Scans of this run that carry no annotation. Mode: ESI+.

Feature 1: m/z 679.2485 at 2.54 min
(380.7212 28);
(369.1601 26);
(367.1461 22);
(367.1211 31);
(366.1346 118);
(365.1328 999);
(365.0604 49);
(365.0025 20);
(343.0717 22);
(339.1195 58);
(339.0769 27);
(338.1062 78);
(337.0966 367);
(337.0464 26);
(335.1658 24);
(299.1104 30);
(279.1230 26);
(265.0791 27)

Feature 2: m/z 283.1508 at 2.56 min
(283.1503 999);
(281.1314 106);
(266.1514 132);
(265.1550 127);
(265.1227 201);
(265.0839 119);
(247.2456 432);
(238.1498 127);
(231.0314 156);
(223.0942 138);
(215.0164 93);
(202.0896 130);
(191.1792 132);
(181.0736 167);
(153.0739 180);
(124.1110 111);
(95.0821 117);
(85.0273 159)

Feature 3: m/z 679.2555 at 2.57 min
(676.3203 29);
(545.2676 40);
(518.1000 42);
(496.2918 28);
(429.0576 33);
(425.1162 29);
(409.1102 39);
(373.2412 28);
(367.1342 64);
(366.1413 129);
(365.1335 999);
(363.1119 30);
(339.1098 44);
(338.1035 237);
(338.0628 45);
(337.1029 678);
(307.1100 33);
(208.1243 28)

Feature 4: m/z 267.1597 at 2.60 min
(264.0830 721);
(250.1483 683);
(249.1205 531);
(249.0761 139);
(242.0105 303);
(231.1161 430);
(231.0829 531);
(227.1392 759);
(193.0781 658);
(191.1034 771);
(174.0975 999);
(173.0988 860);
(170.0569 619);
(110.1450 291)

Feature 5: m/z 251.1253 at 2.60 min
(251.1231 999);
(233.0480 127);
(205.1149 119)

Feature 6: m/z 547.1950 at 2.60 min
(545.2064 66);
(541.1931 37);
(365.1311 39);
(341.1729 35);
(338.1135 348);
(338.0593 39);
(337.1035 999);
(336.9866 30);
(305.0052 29);
(265.1447 40);
(235.1210 37);
(233.1194 35);
(233.0812 110);
(233.0596 52);
(207.0676 39);
(204.1371 45);
(182.0798 29);
(149.0471 48)

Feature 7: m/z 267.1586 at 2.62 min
(265.2027 441);
(265.1480 558);
(251.0875 999);
(249.1460 929);
(249.1011 465);
(231.1235 476);
(209.0814 441);
(207.1033 894);
(203.1286 267);
(197.1265 569);
(190.0540 627);
(188.0831 813);
(121.0633 209);
(105.0231 581);
(97.0666 337);
(95.0841 500)

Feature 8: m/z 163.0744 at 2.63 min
(163.0746 999);
(105.0376 409)

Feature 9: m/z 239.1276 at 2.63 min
(239.1243 999);
(222.1538 232);
(202.1017 161);
(163.0969 172);
(163.0673 484);
(106.0384 293);
(105.0389 262);
(99.0454 212);
(95.0888 288)

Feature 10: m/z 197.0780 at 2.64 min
(197.0770 999);
(190.9860 57);
(186.9560 60);
(185.1088 38);
(181.0841 26);
(179.1070 67);
(143.0023 46);
(135.0689 22);
(115.0785 51);
(99.0904 15);
(97.0944 62)

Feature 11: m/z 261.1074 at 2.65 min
(261.1081 999);
(243.1540 90);
(237.8267 28);
(237.0724 122);
(233.1021 89);
(227.1594 89);
(225.1469 96);
(207.1337 96);
(207.0976 89);
(203.1277 70);
(183.0956 83);
(178.9738 70);
(175.0682 70);
(95.0904 118);
(95.0388 103)

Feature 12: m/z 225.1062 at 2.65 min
(225.1099 999);
(223.0286 106);
(209.1617 96);
(208.0894 48);
(207.0932 83);
(189.1358 56);
(166.8792 101);
(165.0880 94);
(163.1140 68);
(149.0954 83);
(137.0901 71);
(125.0987 85);
(123.0629 70);
(121.0296 66);
(118.9593 83);
(109.1044 75);
(105.0362 177);
(99.0403 98)

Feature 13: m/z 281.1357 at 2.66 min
(281.1335 999);
(279.1390 138);
(279.0992 64);
(265.1523 485);
(263.1163 174);
(263.0373 135);
(234.0950 124);
(233.0603 220);
(163.0761 142);
(91.0528 163)

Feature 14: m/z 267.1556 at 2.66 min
(267.1554 999);
(265.1332 73);
(250.1067 73);
(250.0678 45);
(249.1086 457);
(235.0869 45);
(209.0950 30);
(208.1027 45);
(205.0737 52);
(204.0681 44);
(203.0740 32);
(191.1151 30);
(187.0746 27);
(169.0721 76);
(162.0295 30);
(159.0944 39);
(157.0501 66);
(107.0314 42)

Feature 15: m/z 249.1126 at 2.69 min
(249.1090 999);
(231.0893 60);
(216.0657 55);
(213.1077 53);
(203.0674 52);
(172.0980 53);
(172.0504 82);
(171.0738 123);
(171.0336 75);
(167.0404 85);
(159.0833 230);
(159.0586 58);
(157.0552 90);
(156.0583 82);
(139.1076 52);
(131.0829 74);
(125.0884 57);
(99.0467 70)

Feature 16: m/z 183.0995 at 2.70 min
(183.0992 999);
(167.1123 96);
(165.0121 82);
(114.9540 30)

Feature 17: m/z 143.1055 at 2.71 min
(125.0934 999);
(97.1017 501);
(97.0812 122);
(83.0882 125)

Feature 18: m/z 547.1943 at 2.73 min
(476.1284 81);
(462.2542 106);
(365.1298 110);
(344.1065 92);
(341.2429 74);
(339.1119 107);
(338.1024 322);
(337.1045 999);
(337.0054 104);
(309.1295 87);
(291.1186 78);
(240.0766 95);
(234.0810 81);
(233.0763 193);
(233.0218 98);
(232.9831 77);
(142.1034 112);
(124.0731 103)

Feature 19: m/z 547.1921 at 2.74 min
(545.1873 62);
(459.1349 43);
(389.1444 37);
(351.1807 38);
(339.1064 35);
(338.1091 167);
(337.1015 999);
(284.1061 49);
(281.1154 44);
(267.1579 41);
(261.1170 48);
(251.1238 46);
(247.0957 46);
(234.0380 42);
(233.0850 216);
(232.0660 34);
(214.0650 55);
(145.0410 44)

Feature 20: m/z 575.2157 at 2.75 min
(575.2117 153);
(573.1928 94);
(572.2892 96);
(461.0800 94);
(403.1441 135);
(367.1222 100);
(366.1230 197);
(365.1350 999);
(365.1169 855);
(365.0488 92);
(338.1248 118);
(337.0992 446);
(335.1498 100);
(262.1012 146);
(261.1051 284);
(233.0780 98);
(158.0792 129);
(113.0485 123)

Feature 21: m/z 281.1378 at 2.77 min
(281.1378 999);
(265.2553 109);
(265.1347 74);
(265.0558 69);
(263.1269 88);
(262.1010 50);
(251.1390 73);
(221.0396 103);
(185.0836 88);
(149.1170 60);
(141.1346 114)

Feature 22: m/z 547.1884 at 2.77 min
(513.1749 38);
(505.1131 42);
(410.0130 36);
(387.1520 36);
(369.1910 37);
(369.1239 45);
(341.2314 39);
(339.1048 72);
(338.0964 156);
(337.0998 999);
(336.9699 55);
(336.7851 36);
(307.1097 60);
(283.0887 66);
(233.0746 172);
(232.2339 47);
(201.0462 37);
(188.1138 39)

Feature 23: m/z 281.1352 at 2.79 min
(281.1342 999);
(265.2405 94);
(265.1425 156);
(263.1278 94);
(247.2419 83);
(229.0646 92);
(227.1050 54);
(221.0706 122);
(221.0420 53);
(207.1739 73);
(205.2074 86);
(195.1817 109);
(171.0592 101);
(169.1802 83);
(165.0819 60);
(147.0774 98);
(105.0328 146);
(95.0697 120)

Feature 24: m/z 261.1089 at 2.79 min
(243.1228 500);
(227.1751 706);
(221.0591 930);
(209.1485 999);
(208.1342 964);
(207.1046 620);
(183.0995 569);
(113.9285 930)

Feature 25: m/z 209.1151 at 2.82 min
(193.1206 390);
(193.0993 82);
(182.0874 205);
(173.1284 281);
(169.1198 363);
(165.1284 356);
(151.1067 267);
(151.0851 356);
(149.0629 999);
(149.0225 308);
(134.0955 301);
(125.0226 294);
(112.0685 294);
(105.0344 951)

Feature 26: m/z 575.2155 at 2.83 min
(575.2128 999);
(367.1501 68);
(366.1497 131);
(365.1840 67);
(365.1324 420);
(365.0364 47);
(349.1210 67);
(338.1179 47);
(337.1032 239);
(291.1033 47);
(283.1465 53);
(267.1619 64);
(265.1060 109);
(262.0929 118);
(261.0957 125);
(249.1184 51);
(242.1479 73);
(197.1152 47)

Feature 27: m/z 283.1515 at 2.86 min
(265.1429 661);
(248.1368 427);
(237.0255 451);
(221.1495 411);
(195.1064 564);
(189.0169 516);
(185.1224 564);
(183.1012 411);
(181.1567 459);
(181.0541 999);
(167.0687 403);
(163.1037 468);
(157.1229 572);
(151.0900 475);
(143.1126 596);
(124.0423 629);
(123.0337 613);
(123.0226 572)

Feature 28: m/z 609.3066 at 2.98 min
(607.3681 27);
(369.2278 34);
(367.1941 29);
(367.1336 25);
(366.1261 46);
(365.1305 208);
(363.1837 29);
(351.1751 33);
(338.1295 26);
(337.0798 46);
(325.1947 22);
(293.1271 29);
(291.1271 25);
(269.1424 25);
(268.1621 144);
(267.1552 999);
(267.0425 29);
(133.0703 28)

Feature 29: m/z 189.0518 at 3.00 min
(189.0528 999);
(189.0036 163)

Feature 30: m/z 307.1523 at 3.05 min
(307.1499 999);
(305.1352 158);
(305.1022 69);
(305.0172 71);
(291.1752 60);
(291.1299 125);
(283.1427 52);
(265.2591 102);
(262.1069 108);
(253.8064 129);
(232.0958 98);
(215.9938 71);
(165.0442 115);
(161.0916 98);
(147.0798 112);
(99.0468 89)

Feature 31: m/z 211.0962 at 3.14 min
(211.0934 999);
(202.1162 133);
(201.0905 153);
(197.0138 131);
(193.1555 153);
(193.1190 69);
(193.0831 157);
(155.0304 120);
(153.0526 100);
(150.0602 206);
(150.0398 75);
(149.0560 574);
(135.0836 120);
(123.0739 135);
(105.0352 516);
(105.0196 315);
(98.9855 162);
(96.9916 137)

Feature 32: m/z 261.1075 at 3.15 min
(261.1065 999);
(257.0594 100);
(255.0022 39);
(243.1063 66);
(234.1019 86);
(227.1611 137);
(225.1463 214);
(225.1110 58);
(207.1407 167);
(182.1052 66);
(182.0822 68);
(173.0133 38);
(139.0296 41)

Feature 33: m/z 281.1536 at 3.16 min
(281.1499 999);
(264.2220 70);
(263.1603 91);
(219.1382 70);
(188.1202 107);
(187.1056 511);
(175.1139 59);
(161.0979 298);
(158.9999 75);
(151.1467 65);
(147.0816 179);
(135.0814 155);
(133.0604 366);
(108.0550 82);
(108.0286 57);
(107.0486 695);
(107.0189 55);
(95.0880 79)

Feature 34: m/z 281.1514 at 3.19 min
(279.1612 552);
(265.2379 479);
(265.1490 510);
(261.1494 520);
(245.2155 552);
(241.0580 645);
(223.1185 552);
(215.0223 832);
(203.1840 697);
(191.0651 427);
(188.1196 645);
(183.1020 489);
(169.1996 416);
(157.0637 791);
(147.0782 708);
(122.0586 510);
(107.0465 999);
(99.0829 437)

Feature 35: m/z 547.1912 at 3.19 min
(545.1514 42);
(366.0628 32);
(365.1339 50);
(338.1030 214);
(337.0997 999);
(337.0264 62);
(335.0904 32);
(307.1631 37);
(307.0713 35);
(301.1419 33);
(288.1564 40);
(284.1483 36);
(279.1354 59);
(268.0717 35);
(255.0985 32);
(233.0811 122);
(218.0834 35);
(201.0602 38)

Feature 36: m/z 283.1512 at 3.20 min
(283.1497 999);
(281.1457 89);
(281.0956 48);
(266.1912 65);
(265.2585 57);
(246.2215 87);
(237.1147 54);
(224.1284 55);
(215.0157 55);
(199.0849 45);
(187.0628 53);
(167.1443 52);
(162.0920 49);
(158.0995 61);
(147.0768 95);
(111.0794 58);
(107.0428 56);
(105.0319 52)

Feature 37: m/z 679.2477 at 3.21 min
(390.2166 23);
(367.2022 28);
(367.1769 34);
(367.1493 26);
(366.1391 273);
(365.1924 65);
(365.1320 999);
(338.1087 124);
(338.0706 24);
(338.0129 24);
(337.1022 661);
(336.1682 48);
(335.1832 87);
(335.1497 28);
(249.0580 23);
(241.0685 24);
(195.1117 22);
(184.0671 22)

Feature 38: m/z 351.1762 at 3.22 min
(349.1832 421);
(349.1700 448);
(333.2915 249);
(331.1777 292);
(319.1136 297);
(299.1116 329);
(293.1332 270);
(275.1557 329);
(258.0865 356);
(247.0587 270);
(233.0695 319);
(223.1357 292);
(215.0586 259);
(195.1067 313);
(174.1283 319);
(171.0967 265);
(151.0941 308);
(107.0458 999)

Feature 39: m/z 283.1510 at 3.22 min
(283.1482 999);
(281.1274 124);
(265.1762 53);
(253.0769 151);
(220.1337 62);
(219.1770 74);
(213.1818 55);
(212.1046 55);
(211.0961 123);
(180.1322 55);
(171.1295 57);
(167.1466 57);
(155.1074 53);
(153.1118 50);
(153.0909 59);
(121.0811 67);
(97.0897 72);
(91.0549 71)

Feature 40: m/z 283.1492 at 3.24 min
(283.1500 999);
(281.1389 178);
(268.1434 112);
(265.1354 100);
(265.0898 135);
(249.1129 128);
(247.2393 159);
(245.2046 91);
(243.1017 107);
(239.1734 101);
(213.1731 108);
(167.1383 105);
(153.1203 126);
(133.0915 117);
(125.0984 105);
(111.0797 89);
(105.0382 107);
(97.0697 100)

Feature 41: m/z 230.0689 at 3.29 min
(215.0225 524);
(212.1012 241);
(211.0965 66);
(207.0513 133);
(197.0120 401);
(181.0390 150);
(181.0123 69);
(179.0025 308);
(178.9730 105);
(163.0237 59);
(160.9915 321);
(151.1343 75);
(150.0608 354);
(149.0614 320);
(145.0195 60);
(106.0350 158);
(105.0342 999);
(105.0106 98)

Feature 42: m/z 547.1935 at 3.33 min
(339.1082 37);
(338.1049 201);
(338.0312 24);
(337.1017 999);
(336.9945 23);
(335.1824 24);
(233.0773 131)

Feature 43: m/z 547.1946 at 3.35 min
(339.1060 26);
(338.1073 113);
(337.1043 999);
(233.0766 115)

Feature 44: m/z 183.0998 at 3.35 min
(183.0964 999);
(167.1102 192);
(166.8244 81);
(165.0945 140);
(162.0554 74);
(161.0911 66);
(141.9733 133);
(141.0968 192);
(137.1203 240);
(136.0731 140);
(101.0356 236);
(100.0448 173)

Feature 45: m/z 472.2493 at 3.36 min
(470.2823 166);
(470.1561 125);
(381.2237 187);
(310.1288 125);
(305.1582 134);
(265.1339 273);
(263.1278 239);
(261.1078 810);
(240.1359 123);
(234.0844 191);
(233.0798 999);
(221.1214 146);
(213.0434 118);
(210.1142 157);
(167.0681 127);
(166.0876 166);
(133.0907 253);
(131.0457 121)

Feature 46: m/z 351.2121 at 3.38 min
(349.1530 539);
(334.1520 366);
(317.0651 244);
(304.1230 286);
(297.1058 295);
(293.1198 230);
(285.0691 253);
(277.1463 309);
(239.0597 253);
(236.0925 455);
(235.0895 999);
(213.0973 281);
(195.1092 244);
(185.1588 309);
(166.0422 239);
(151.1154 300);
(125.0897 244);
(123.0311 244)

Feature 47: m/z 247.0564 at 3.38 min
(247.0572 999);
(231.0698 79);
(223.0829 140);
(197.0155 168);
(189.0932 144);
(175.1519 157);
(167.0798 55);
(135.0824 127);
(124.0860 240)

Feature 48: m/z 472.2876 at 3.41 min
(424.1801 184);
(293.1355 240);
(279.1982 188);
(277.0670 184);
(265.1323 181);
(263.1266 501);
(263.0844 415);
(263.0427 200);
(262.1108 363);
(261.1055 999);
(250.1681 184);
(249.1362 181);
(239.1080 188);
(233.0768 968);
(215.0253 212);
(177.1136 329);
(141.0666 184);
(133.0867 317)

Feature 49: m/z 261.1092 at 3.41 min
(261.1054 999);
(259.1709 53);
(242.1143 60);
(231.0632 78);
(227.1566 40);
(217.0344 65);
(211.0713 46);
(203.0736 45);
(194.7654 38);
(194.0829 45);
(185.1970 32);
(181.1581 60);
(179.0009 42);
(175.9808 36);
(169.1225 51);
(167.0944 47);
(125.0967 40);
(104.9644 53)

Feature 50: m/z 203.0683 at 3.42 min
(191.0586 753);
(186.1187 927);
(183.0859 999);
(180.0032 492);
(179.0352 868);
(171.0324 637);
(161.0521 594);
(120.0937 304)

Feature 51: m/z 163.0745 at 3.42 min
(163.0727 999);
(105.0356 345);
(91.0512 124)

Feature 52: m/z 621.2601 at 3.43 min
(365.1844 227);
(363.1483 172);
(357.1682 204);
(339.1693 187);
(337.1149 204);
(316.1610 239);
(307.1016 254);
(305.1362 222);
(297.1559 346);
(278.1075 227);
(277.1036 999);
(233.0754 164);
(167.0751 233);
(163.0569 222);
(157.0677 168);
(145.0340 174);
(133.0653 267);
(107.0460 348)

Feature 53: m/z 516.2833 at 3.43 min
(514.2440 107);
(513.1332 107);
(507.2828 116);
(497.2557 136);
(353.1158 106);
(337.1026 190);
(307.1390 120);
(306.1328 106);
(305.1385 355);
(211.1681 999);
(209.1483 124);
(193.1590 244);
(177.1099 278);
(175.1491 132);
(167.0023 110);
(145.0270 109);
(135.1138 102);
(109.1024 109)

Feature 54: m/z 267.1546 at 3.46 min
(267.1563 999);
(265.1400 97);
(250.0940 78);
(249.1184 119);
(249.0795 82);
(248.1086 69);
(237.0757 67);
(231.1453 78);
(223.1364 63);
(215.0185 63);
(211.1239 72);
(211.0973 111);
(209.1049 72);
(196.1129 61);
(193.1021 75);
(183.1102 78);
(178.0967 78);
(105.0302 89)

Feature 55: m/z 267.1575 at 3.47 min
(267.1558 999);
(251.1066 72);
(248.1058 67);
(231.1054 72);
(225.0457 72);
(213.0732 52);
(210.1208 92);
(209.1101 80);
(208.1391 61);
(204.1883 54);
(157.0940 82);
(152.0553 83);
(149.1190 78);
(149.0590 84);
(111.0803 83);
(105.0334 64);
(99.0408 66);
(95.0889 63)

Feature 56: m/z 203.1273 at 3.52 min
(187.0987 296);
(186.9481 740);
(158.9939 518);
(139.1182 555);
(121.1051 789);
(114.0291 641);
(107.0899 678);
(105.0321 629);
(100.9739 617);
(97.0984 789);
(93.0715 826);
(93.0613 518);
(87.0364 900);
(81.0713 999)

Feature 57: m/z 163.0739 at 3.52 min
(163.0733 999);
(145.0659 154);
(106.8650 51);
(105.0350 819)

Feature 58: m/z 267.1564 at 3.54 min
(267.1538 999);
(251.7845 48);
(250.1544 63);
(249.1775 86);
(249.1160 38);
(248.1140 58);
(245.0365 25);
(215.1915 13);
(215.1102 21);
(203.0941 87);
(183.0911 61);
(163.1575 18);
(155.1044 67);
(106.0345 81);
(84.9496 45)

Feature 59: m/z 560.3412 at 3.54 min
(389.1755 82);
(353.1585 66);
(351.1753 89);
(338.1008 133);
(337.1034 999);
(337.0292 92);
(335.1870 156);
(327.2002 183);
(249.1409 192);
(221.0921 84);
(199.1202 72);
(177.1161 138);
(177.0538 65);
(175.0979 67);
(171.1191 65);
(133.0802 236);
(117.0919 75);
(89.0593 102)

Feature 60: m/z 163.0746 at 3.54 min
(163.0732 999);
(106.0374 44);
(105.0346 669);
(104.9932 80);
(103.0225 66)

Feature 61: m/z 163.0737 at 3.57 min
(163.0722 999);
(105.0261 170);
(104.7307 145)

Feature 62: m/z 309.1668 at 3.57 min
(307.2357 610);
(307.0508 526);
(305.1005 673);
(291.1494 568);
(289.1522 620);
(275.2023 747);
(272.1461 684);
(263.1522 694);
(245.1702 526);
(245.0502 568);
(227.1567 999);
(211.1432 515);
(207.0197 673);
(206.0802 505);
(175.0451 515);
(163.1481 526);
(149.0332 999);
(107.0516 820)

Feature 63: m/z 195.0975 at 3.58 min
(195.0958 999);
(179.0667 163);
(177.1145 53);
(177.0857 139);
(150.0782 107);
(149.1346 113);
(144.0796 130);
(123.0399 109);
(109.0889 83);
(99.0823 133);
(91.0564 186);
(89.0536 130)

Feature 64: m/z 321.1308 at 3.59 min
(319.2133 567);
(319.1467 617);
(305.1749 715);
(302.1319 814);
(285.2071 395);
(285.0795 690);
(281.0014 592);
(279.2283 999);
(273.0912 444);
(265.1440 469);
(249.1382 592);
(245.1161 617);
(191.0730 567);
(183.1048 493);
(163.1467 690);
(149.0893 864);
(123.1033 789);
(123.0404 789)

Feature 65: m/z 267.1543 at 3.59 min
(267.1549 999);
(265.1371 54);
(265.1104 70);
(252.1586 93);
(249.1650 43);
(232.1500 51);
(231.1046 55);
(231.0361 72);
(210.1288 46);
(207.1419 95);
(207.0943 63);
(191.1562 62);
(169.1098 72);
(161.0900 32);
(149.0597 145);
(135.0827 53);
(115.0582 44);
(83.0507 91)

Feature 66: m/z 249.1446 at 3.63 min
(233.1349 700);
(232.0934 545);
(221.1104 636);
(218.0873 597);
(215.0821 519);
(215.0238 402);
(187.9689 999);
(182.0154 363);
(121.0960 467)

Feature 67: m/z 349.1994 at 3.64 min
(347.1805 826);
(334.1360 574);
(333.2840 540);
(333.1691 585);
(319.1474 873);
(313.1343 471);
(307.2222 700);
(283.1849 517);
(266.1319 964);
(249.1452 574);
(214.1080 999);
(213.0837 585);
(211.0929 597);
(191.1181 643);
(167.0698 666);
(155.1088 746);
(107.9897 654);
(105.0346 746)

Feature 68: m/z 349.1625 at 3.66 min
(333.2879 495);
(333.1674 548);
(307.2469 487);
(291.1317 566);
(290.1328 654);
(219.1327 566);
(211.1345 602);
(211.1125 548);
(209.1206 478);
(201.1403 840);
(201.0543 478);
(193.1663 566);
(191.1478 548);
(183.0696 504);
(149.0628 743);
(143.0930 699);
(87.0477 592);
(85.0225 999)

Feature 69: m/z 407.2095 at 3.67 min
(405.1968 999);
(391.2199 429);
(389.2769 362);
(356.1092 523);
(349.1977 382);
(286.1834 389);
(285.1151 342);
(284.1537 389);
(252.1220 335);
(251.1252 744);
(250.1118 389);
(237.1093 335);
(233.0836 637);
(225.0604 369);
(204.0657 355);
(199.1145 362);
(161.0437 335);
(109.0599 449)

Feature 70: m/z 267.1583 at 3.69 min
(267.1549 999);
(265.1313 114);
(249.1394 235);
(249.0770 91);
(225.0351 104);
(219.0528 73);
(207.1433 50);
(206.0960 197);
(167.0701 100);
(155.1500 25);
(151.0822 127);
(149.1305 131);
(109.0705 83)

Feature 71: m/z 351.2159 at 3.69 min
(351.2113 999);
(349.2031 197);
(349.1612 49);
(349.1376 74);
(333.2892 66);
(331.2343 57);
(313.2320 51);
(299.1987 70);
(260.1586 57);
(257.1502 48);
(255.1355 54);
(245.0823 48);
(242.1543 72);
(239.1008 56);
(174.1060 58);
(169.0867 53);
(165.1275 57);
(150.1129 65)

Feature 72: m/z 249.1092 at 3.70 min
(247.0861 999);
(244.0236 246);
(232.1358 323);
(215.0267 584);
(209.0794 891);
(189.1259 584);
(95.0830 215)

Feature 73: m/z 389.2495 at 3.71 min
(389.2482 999);
(387.2317 44);
(369.1281 144);
(359.1451 67);
(357.1144 77);
(351.2699 42);
(351.1222 50);
(337.1055 72);
(324.0568 40);
(304.9106 46);
(285.0578 41);
(282.0764 44);
(262.0620 44);
(233.0802 73);
(227.1160 54);
(220.0853 41);
(182.0501 40);
(101.0586 85)

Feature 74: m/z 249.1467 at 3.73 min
(249.1449 999);
(247.0511 50);
(221.0310 53);
(219.0778 64);
(215.0182 74);
(207.0773 73);
(163.0743 74);
(163.0469 91);
(154.0943 83);
(123.0408 67)

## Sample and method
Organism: Homo sapiens
Instrument: maXis
Run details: treatment: decomposition of donor body outdoors; clinical group: deceased; method: reverse phase C18, positive ESI, maXis II; material: skin swab; extract: 80% methanol
Study: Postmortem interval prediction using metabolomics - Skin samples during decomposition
